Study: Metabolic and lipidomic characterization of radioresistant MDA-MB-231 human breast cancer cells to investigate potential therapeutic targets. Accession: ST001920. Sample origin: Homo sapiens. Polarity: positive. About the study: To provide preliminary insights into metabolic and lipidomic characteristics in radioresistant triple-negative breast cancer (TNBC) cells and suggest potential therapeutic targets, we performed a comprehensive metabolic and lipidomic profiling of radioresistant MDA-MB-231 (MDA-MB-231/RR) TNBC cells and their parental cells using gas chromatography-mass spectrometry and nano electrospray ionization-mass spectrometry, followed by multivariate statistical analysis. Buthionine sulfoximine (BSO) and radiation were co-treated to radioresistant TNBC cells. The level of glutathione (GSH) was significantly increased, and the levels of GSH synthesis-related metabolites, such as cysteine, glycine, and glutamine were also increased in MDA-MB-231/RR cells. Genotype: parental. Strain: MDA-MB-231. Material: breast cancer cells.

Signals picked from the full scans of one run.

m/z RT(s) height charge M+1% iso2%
800.1 85 3.1e4 - - -
608.7 85 3.6e4 - - -
789.1 85 4.3e4 - - -
720.4 85 3.4e4 - - -
594.8 86 5.0e4 - - -
801.6 86 4.2e4 - - -
789.4 86 3.9e4 - - -
1011.7 86 7.8e4 1 66 -
803.3 86 6.3e4 - - -
819.9 86 3.9e4 - - -
760.5 86 1.1e5 1 54 -
802.9 86 7.9e4 - - -
819.0 86 5.2e4 - - -
1011.2 87 8.8e4 - - -
785.8 87 3.6e4 - - -
784.9 87 3.6e4 - - -
733.6 87 3.5e4 - - -
610.9 87 4.0e4 - - -
1010.4 87 3.4e4 - - -
802.5 87 6.4e4 - - -
1010.9 87 6.3e4 - - -
819.2 87 4.9e4 - - -
758.6 88 3.9e4 1 76 -
578.6 88 3.1e4 - - -
801.1 88 5.3e4 - - -
758.6 88 4.5e4 1 65 -
1013.7 88 3.3e4 - - -
1013.4 88 3.9e4 - - -
610.9 88 3.6e4 - - -
820.1 88 3.4e4 - - -
819.0 88 5.8e4 - - -
1013.1 89 4.9e4 - - -
801.7 89 4.8e4 - - -
608.9 89 3.3e4 - - -
818.6 89 5.3e4 - - -
1009.4 89 3.5e4 - - -
1012.4 89 8.0e4 - - -
732.6 89 5.0e4 - - -
819.2 89 5.0e4 - - -
1012.1 89 7.8e4 - - -
720.4 89 3.6e4 - - -
760.0 89 3.2e4 - - -
802.9 89 8.0e4 - - -
787.0 89 1.1e5 - - -
800.1 90 3.2e4 - - -
785.9 90 4.6e4 - - -
758.4 90 3.3e4 - - -
785.0 90 3.3e4 - - -
787.3 90 1.1e5 1 60 -
1012.1 90 8.1e4 - - -
507.6 90 4.3e4 - - -
787.3 90 9.5e4 - - -
761.3 90 4.5e4 - - -
563.2 90 4.6e4 - - -
819.8 90 3.8e4 - - -
801.1 90 6.0e4 - - -
507.6 91 5.7e4 - - -
610.8 91 3.3e4 - - -
506.7 91 1.1e5 - - -
746.6 91 3.2e4 - - -
1012.5 91 6.9e4 1 65 -
786.5 91 1.0e5 - - -
801.8 91 3.7e4 - - -
784.7 91 3.4e4 1 72 -
734.6 92 3.5e4 - - -
820.0 92 3.5e4 - - -
818.3 92 4.4e4 - - -
594.9 92 4.5e4 - - -
820.1 92 3.4e4 - - -
803.3 92 8.0e4 - - -
720.6 92 3.7e4 - - -
578.5 92 3.4e4 - - -
610.0 92 3.2e4 - - -
786.0 92 4.0e4 - - -
758.6 92 3.9e4 - - -
506.6 93 1.1e5 - - -
761.6 93 6.2e4 - - -
563.1 93 4.2e4 - - -
804.1 93 5.5e4 - - -
804.3 93 4.0e4 - - -
800.7 93 6.5e4 - - -
720.4 93 3.2e4 - - -
611.3 93 3.2e4 - - -
1013.6 94 3.9e4 - - -
818.4 94 3.9e4 - - -
787.1 94 9.3e4 1 72 -
595.3 94 4.0e4 - - -
759.9 94 4.7e4 - - -
595.2 94 4.1e4 - - -
732.6 94 5.5e4 - - -
803.9 94 4.7e4 - - -
803.7 94 5.6e4 - - -
507.6 94 5.0e4 1 39 -
610.9 94 3.9e4 - - -
758.5 94 3.9e4 1 54 -
1011.0 94 8.8e4 - - -
800.2 95 3.6e4 - - -
1010.6 95 5.3e4 - - -
760.5 95 1.1e5 - - -
734.5 95 3.4e4 - - -
592.9 95 3.3e4 - - -
611.6 95 3.2e4 - - -
758.2 95 3.2e4 - - -
819.3 95 4.7e4 - - -
801.0 95 6.2e4 - - -
1013.3 95 4.5e4 - - -
563.2 95 4.1e4 - - -
578.9 96 3.6e4 - - -
817.1 96 3.1e4 - - -
786.3 96 6.9e4 - - -
803.5 96 6.6e4 - - -
594.7 96 4.3e4 - - -
761.4 96 5.2e4 1 51 -
788.5 96 4.9e4 - - -
506.6 96 1.2e5 - - -
1012.8 96 5.7e4 1 55 -
732.6 97 6.5e4 1 40 -
788.1 97 6.3e4 - - -
801.8 97 3.9e4 - - -
720.4 97 3.6e4 - - -
787.5 97 9.8e4 - - -
819.0 97 6.9e4 1 45 -
610.9 97 3.9e4 - - -
784.7 97 3.4e4 - - -
818.7 97 4.6e4 - - -
759.8 97 3.8e4 - - -
594.7 97 4.1e4 - - -
820.3 98 3.4e4 - - -
760.7 98 8.4e4 - - -
802.5 98 6.9e4 - - -
801.3 98 5.0e4 - - -
758.6 98 3.6e4 - - -
563.0 99 3.9e4 - - -
820.0 99 3.2e4 - - -
803.1 99 9.4e4 1 52 -
784.9 99 3.6e4 - - -
1009.2 99 3.2e4 - - -
506.7 99 1.0e5 - - -
733.5 99 3.8e4 - - -
720.5 99 3.8e4 - - -
734.5 99 3.2e4 1 55 -
786.9 99 1.1e5 - - -
1011.1 99 9.6e4 - - -
563.1 99 4.0e4 1 46 29
788.3 100 5.8e4 - - -
761.5 100 5.0e4 - - -
801.5 100 4.7e4 - - -
786.3 100 7.5e4 - - -
608.8 100 3.2e4 - - -
592.9 100 3.3e4 - - -
800.6 100 6.2e4 - - -
1010.7 100 5.9e4 - - -
819.0 100 5.7e4 - - -
507.6 101 4.3e4 1 41 -
1013.2 101 4.4e4 - - -
785.8 101 3.5e4 - - -
804.3 101 4.6e4 - - -
1012.9 101 3.9e4 - - -
804.4 101 4.8e4 - - -
732.6 101 5.5e4 1 55 -
784.6 101 3.2e4 - - -
1011.3 102 9.2e4 - - -
801.0 102 5.8e4 - - -
819.3 102 5.0e4 - - -
758.5 102 4.5e4 - - -
802.4 102 5.0e4 - - -
819.6 102 4.0e4 - - -
595.1 102 3.7e4 - - -
786.6 103 1.1e5 - - -
760.6 103 1.0e5 - - -
789.3 103 3.5e4 - - -
734.5 103 3.3e4 - - -
802.8 103 7.5e4 - - -
787.1 104 1.0e5 - - -
1012.2 104 7.8e4 - - -
818.5 104 4.7e4 - - -
578.8 104 3.8e4 1 44 -
760.7 104 8.9e4 - - -
762.5 104 3.2e4 - - -
507.7 104 4.1e4 - - -
760.5 104 1.1e5 1 48 -
800.3 104 3.4e4 - - -
803.5 104 5.1e4 - - -
1010.6 104 4.1e4 - - -
784.6 104 3.7e4 - - -
578.5 105 4.3e4 - - -
785.7 105 3.9e4 - - -
818.8 105 5.2e4 - - -
1012.1 105 7.3e4 - - -
786.6 105 1.1e5 - - -
1011.4 105 9.2e4 - - -
732.7 105 7.1e4 - - -
802.2 106 5.3e4 - - -
1011.7 106 7.1e4 - - -
578.0 106 3.4e4 - - -
786.2 106 5.8e4 - - -
819.1 106 5.2e4 1 59 -
784.8 106 3.3e4 - - -
608.9 106 3.2e4 - - -
803.2 106 7.5e4 - - -
